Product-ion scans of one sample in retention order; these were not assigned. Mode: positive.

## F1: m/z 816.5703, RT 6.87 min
strong (>30%): 544.3407 104.1070 485.2715
medium (5-30%): 545.3442 184.0695 518.3235 486.2611 285.1504 177.1298
weak (<5%): 105.1054 145.0435 548.2696 440.2811 415.2230 136.0769 539.3759 425.2896 544.2337 146.9736 229.1328 273.1221 137.1253 295.2292

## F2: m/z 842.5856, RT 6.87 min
strong (>30%): 544.3350 485.2626 545.3432 104.1070
medium (5-30%): 486.2705 546.3354
weak (<5%): 487.2689 86.0945

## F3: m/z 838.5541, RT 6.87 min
strong (>30%): 544.3365 485.2607 104.1076
medium (5-30%): 545.3371
weak (<5%): 486.2570 522.3519 129.1033 540.2679 125.0966 661.5442 86.0952 385.0222 211.1395 166.0798 793.4956 547.3635

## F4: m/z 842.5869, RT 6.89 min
strong (>30%): 544.3373 485.2627 104.1059 545.3411
medium (5-30%): 486.2756
weak (<5%): 544.2281 546.3549 483.2474

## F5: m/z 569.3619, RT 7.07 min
strong (>30%): 123.0441 147.0444 361.2720
medium (5-30%): 375.3232 165.0927 124.0486 137.0607 189.0515 393.3323 333.2803 362.2723 148.0468 229.0573 427.2813 376.3275 161.0575 277.2223 394.3351 125.0514 385.2735 163.0741 343.2706
weak (<5%): 219.0616 123.0217 189.0897 426.2793 386.2597 176.1540 363.2798 147.0819 109.0991 159.0817 151.1509 398.2904 458.3394 135.1176

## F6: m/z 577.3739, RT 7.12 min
strong (>30%): 137.0599 177.0913
medium (5-30%): 161.0592 203.0682 191.1068 233.0818 163.0732 466.3427 178.0956 277.0698 141.0170 279.0845 151.0779 202.0625 467.3509 162.0632 138.0618 105.0710
weak (<5%): 385.3491 201.0932 111.1174 164.0809 217.0854 187.0749 192.1093 130.0437 243.1047 113.0251 217.1130 139.0737 205.1218 243.0798 211.0948 175.0767 179.1041 523.2991

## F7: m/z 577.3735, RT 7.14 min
strong (>30%): 137.0595 177.0910 161.0595 203.0699
medium (5-30%): 277.0704 233.0818 191.1048 138.0611 151.0782 163.0762 204.0728 149.0244 164.0840 189.0909 467.3469 243.2164 178.0965 215.1043 259.0581 205.1213 193.1259 279.0874
weak (<5%): 97.1021 243.0686 231.0714 95.0872 241.0945 201.0515 202.0685 162.0691 337.1241 466.3380 165.1678 134.0580 215.1801 275.2009

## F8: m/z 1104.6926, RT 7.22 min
strong (>30%): 482.3221
medium (5-30%): 483.3273 341.3046 464.3127
weak (<5%): 485.3270 465.3239 504.3164 484.3443

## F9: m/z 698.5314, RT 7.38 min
strong (>30%): 346.2714
medium (5-30%): 347.2745 375.2483 347.2193
weak (<5%): 348.2227

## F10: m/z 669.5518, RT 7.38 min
strong (>30%): 346.2699
medium (5-30%): 347.2136 347.2766 319.2221 375.2457 184.0690 349.2365 348.2810 350.2354 191.1550
weak (<5%): 320.2260 381.1564 346.2196 305.9723 261.2183 279.2402 343.2196 180.1454 173.1271 200.0670 239.1743 203.1810 666.4165 205.1156 428.2876 667.3857 457.3090 505.4059 291.2431

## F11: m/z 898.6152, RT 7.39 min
strong (>30%): 546.3494 547.3573 104.1068
medium (5-30%): 487.2806 488.2856 548.3623 184.0740
weak (<5%): 311.2647 489.2831

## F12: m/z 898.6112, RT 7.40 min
strong (>30%): 546.3511
medium (5-30%): 104.1082 547.3600 487.2828 488.2799
weak (<5%): 545.2626 772.4675 487.1790 577.7848 245.1160 522.7444

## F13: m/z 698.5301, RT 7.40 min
strong (>30%): 346.2711 375.2505
medium (5-30%): 347.2210 347.2777 554.4315 348.2272 376.2460 349.2249 326.2439 341.1704
weak (<5%): 346.1823 572.2581 555.4278 203.0707 347.0843 537.4191 265.0794 302.1891 429.1020 128.0763 238.1391 204.1026 183.0987 291.2134 149.1033 488.2359 149.1267 179.0487

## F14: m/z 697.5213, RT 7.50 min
strong (>30%): 697.5209
weak (<5%): 306.2771 279.2321 165.0908 422.3137 347.2738 380.3866 678.4702 192.0818 211.1423 367.2511 107.0914 109.0712 159.1210 189.1313 351.2410 621.9240 638.3047 153.0867 177.0503 187.1419 331.2109 448.3133

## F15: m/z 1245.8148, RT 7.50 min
strong (>30%): 429.3718 165.0907
medium (5-30%): 430.3775 605.4082 431.3762 366.1434
weak (<5%): 429.3095 341.1263 587.3820 606.4149 166.0940 367.1464 524.3750 435.3020

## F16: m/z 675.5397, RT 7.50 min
strong (>30%): 279.2312
medium (5-30%): 329.2673 261.2205 297.2401 280.2305 311.2539 184.0734 298.2479 279.1974 243.2136 151.1419 147.1154 165.1693 351.2398 262.2307 149.0982 123.1147 93.0733 155.1092 299.2234 178.0455 655.4429 173.1365 486.2950 657.4059 321.2270
weak (<5%): 266.1261 191.1441 203.1799 440.2759 301.1328 276.1575 280.2001 185.9021 81.0606 266.0784

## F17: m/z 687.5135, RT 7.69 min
strong (>30%): 333.2376 377.2638
medium (5-30%): 334.2430 378.2769 335.2433

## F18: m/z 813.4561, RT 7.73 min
strong (>30%): 184.0730 377.2622
medium (5-30%): 337.2758 460.3503 378.2625 183.9940 338.2621 175.1545 242.9947 459.3493 503.3793 263.2372
weak (<5%): 520.2778 365.2432 813.4664 350.1071 143.0872 99.0796 195.0035 279.2217 399.1831

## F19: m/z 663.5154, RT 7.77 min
strong (>30%): 377.2661
medium (5-30%): 309.2419 378.2664 310.2430 379.2714
weak (<5%): 377.1986 661.4486

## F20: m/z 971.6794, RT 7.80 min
strong (>30%): 199.0208 617.3987 377.2631
medium (5-30%): 618.4020 459.3820 200.0206 377.2235 263.2381 460.3741 615.4348 192.1102 151.1174 329.2686 181.0079 338.2517 442.3267 509.2332 311.2287
weak (<5%): 298.2460 677.4935 441.2694 708.5246

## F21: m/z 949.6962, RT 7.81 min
strong (>30%): 383.3690
medium (5-30%): 384.3749 263.2383 401.3763 337.2751 245.2232 377.2664 189.1602 402.3901 243.2036 125.1359 264.2433 480.2772 385.3631
weak (<5%): 513.3381 163.1436 137.1337 135.1182 355.2955 384.3208 397.3543 147.1167 187.1437 246.2279 193.1199 254.9491 379.2963 401.3277 115.0405 337.2180 442.4079 383.2661 543.4135 233.2277 428.3110 165.1283

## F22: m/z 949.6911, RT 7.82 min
strong (>30%): 383.3704 384.3705
medium (5-30%): 263.2362 401.3781 257.2309 337.2723 285.2623 338.2789 163.1451 377.2681 246.8384 385.3601 245.2334 355.2805 217.1898 229.2007 590.3270 246.2263 111.1146 189.1713 383.3296 637.2593 599.3694 596.2794 151.1346 175.1498 179.1401 234.1257 207.2145 332.0994 375.2503 600.0964 211.1429 402.3788 133.1040 139.1435

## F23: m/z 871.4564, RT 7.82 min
strong (>30%): 377.2659
medium (5-30%): 378.2691 162.9076 519.3237 517.2805
weak (<5%): 233.0714 515.2901 379.2725 433.4012 151.1071 383.1724 158.1068

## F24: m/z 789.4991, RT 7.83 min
strong (>30%): 184.0724 377.2690
medium (5-30%): 435.2178 437.1878 378.2662 185.0764 435.3307 370.2593 191.1253 135.1194 169.0947 295.0565 149.0861 252.1852 379.2800 293.1688 310.1989 80.9504 126.0061 245.2267 787.4539 185.1189 358.2110

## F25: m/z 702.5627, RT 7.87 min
strong (>30%): 348.2873 377.2657
medium (5-30%): 349.2917 378.2680 184.0749
weak (<5%): 379.2733 347.2617 349.2328

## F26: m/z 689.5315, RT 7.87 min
strong (>30%): 377.2659
medium (5-30%): 335.2551 378.2691 336.2583 332.2275
weak (<5%): 331.2290 363.2539 379.2768 337.2736

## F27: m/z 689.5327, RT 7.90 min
strong (>30%): 377.2661
medium (5-30%): 335.2586 378.2708 332.2278 331.2164 184.0725 279.2416 344.2552
weak (<5%): 379.2693 193.1611 638.4328 123.1188 363.2404 109.0637 397.3362 375.2516 440.2750 133.0918 169.1601 187.0930 280.2135

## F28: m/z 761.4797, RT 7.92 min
strong (>30%): 761.4828
medium (5-30%): 184.0704 133.0880 398.2057 332.2302 405.2322 457.0852 339.1840 169.0981
weak (<5%): 101.0888 759.4682 159.1193 331.2359 145.0292 274.1094 325.1210 288.0461 454.2872 664.4314 665.4533

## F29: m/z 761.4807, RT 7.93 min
strong (>30%): 761.4789
medium (5-30%): 184.0717
weak (<5%): 285.1202 185.0771 664.4326 153.0930 177.1133 188.0701 744.4939 665.4400 284.0891 717.4769 451.2245 743.4567 759.4594 103.0807 148.1107 366.2361 487.4164 332.2086 379.2547 110.0906 277.1819 463.1769 743.4993 161.0589 331.2003 516.3588

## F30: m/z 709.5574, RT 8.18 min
strong (>30%): 353.2665 379.2809
medium (5-30%): 354.2657 380.2887 378.2661 379.2352 706.5083 184.0721
weak (<5%): 377.2674 119.0807 149.0982 249.1489 338.2954 123.0559 126.0967 323.2453 143.1032 509.3797 283.1154 133.0878 353.1939 515.4116 177.0585 578.0878

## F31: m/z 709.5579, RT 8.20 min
strong (>30%): 353.2655 379.2799
medium (5-30%): 354.2686 380.2855 355.2672
weak (<5%): 350.2154 349.2695 118.0956 291.2200 191.1217 349.2297

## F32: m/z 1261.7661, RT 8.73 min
strong (>30%): 366.1422
medium (5-30%): 204.0886 367.1423 186.0794 572.5336
weak (<5%): 368.1493 187.0811

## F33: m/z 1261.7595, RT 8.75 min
strong (>30%): 366.1405
medium (5-30%): 204.0868 367.1427 186.0748
weak (<5%): 366.0865 205.0871

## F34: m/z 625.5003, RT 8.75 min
strong (>30%): 622.0286
medium (5-30%): 623.0339 540.0052 558.0168 541.0074 177.0553 475.9979 623.4221 351.9575 477.9916 121.0995 173.1147 159.0683 415.9745 395.9654 413.9749 393.9792 109.1042
weak (<5%): 247.9342 241.1895 133.0973 301.2839 391.9718 623.9985 292.1204 464.2688 157.0584 327.1119 494.0128 396.9736 517.3414 135.1107 140.0069 161.1316 354.9895 519.9174

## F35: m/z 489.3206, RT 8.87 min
strong (>30%): 177.0538 145.0292
medium (5-30%): 178.0615 149.0641 117.0338 177.0278
weak (<5%): 104.9936 314.2220 245.2217

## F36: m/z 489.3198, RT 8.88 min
strong (>30%): 177.0556 145.0294
medium (5-30%): 144.9971 178.0556
weak (<5%): 87.0463 105.0661 162.0323 157.0988 310.1410

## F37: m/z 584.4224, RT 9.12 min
strong (>30%): 299.1386
medium (5-30%): 300.1423 286.1294 145.1019 119.0842 133.1018 157.1016 227.1172 173.1294 171.1180 197.1289 131.0887 210.1361 135.0780 181.1194 211.1530 209.1314 175.1459 221.1552 201.1635 183.1133 185.1259 504.3548 118.0818
weak (<5%): 173.0958 180.1167 247.1563 198.1401 195.1131 257.1870 151.1155 268.1175 117.0689 163.1122 235.1463 187.1444

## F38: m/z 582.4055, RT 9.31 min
strong (>30%): 299.1390 286.1313
medium (5-30%): 300.1411 209.1321
weak (<5%): 133.0994 227.1175 157.0998 165.0930 175.1446 221.1538 504.3577 107.0854 211.0862 119.0841 269.1080 145.0997 352.2469 131.0869 271.1095 121.1000 217.1590

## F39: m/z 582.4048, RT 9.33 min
strong (>30%): 299.1390
medium (5-30%): 286.1335 300.1422 235.2060 119.0862 135.1141 203.1417 217.1923 197.1332 147.1166 145.1019 227.1179 221.1552 159.1157 233.1550 265.1970
weak (<5%): 183.1196 121.1000 157.1019 271.1111 287.1366 253.2168 297.1310 173.1320 133.0981 185.1347 211.0847 245.2272 161.1310 167.1039 504.3600 131.0841 95.0858 179.1432 285.2489 165.0875

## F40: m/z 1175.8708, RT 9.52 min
strong (>30%): 599.4288 397.3865 600.4354
medium (5-30%): 398.3857 601.4318 399.3808 600.3682
weak (<5%): 599.2281 243.2046 367.2752 175.1335 655.5126

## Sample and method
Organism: Mus musculus
Instrument: maXis
Preparation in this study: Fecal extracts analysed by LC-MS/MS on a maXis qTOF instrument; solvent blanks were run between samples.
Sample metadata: treatment: antibiotics (ampicillin, vancomycin, neomycin, metronidazole) and bile acid gavage; method: maXis qTOF, LC-MS/MS; material: feces
Title: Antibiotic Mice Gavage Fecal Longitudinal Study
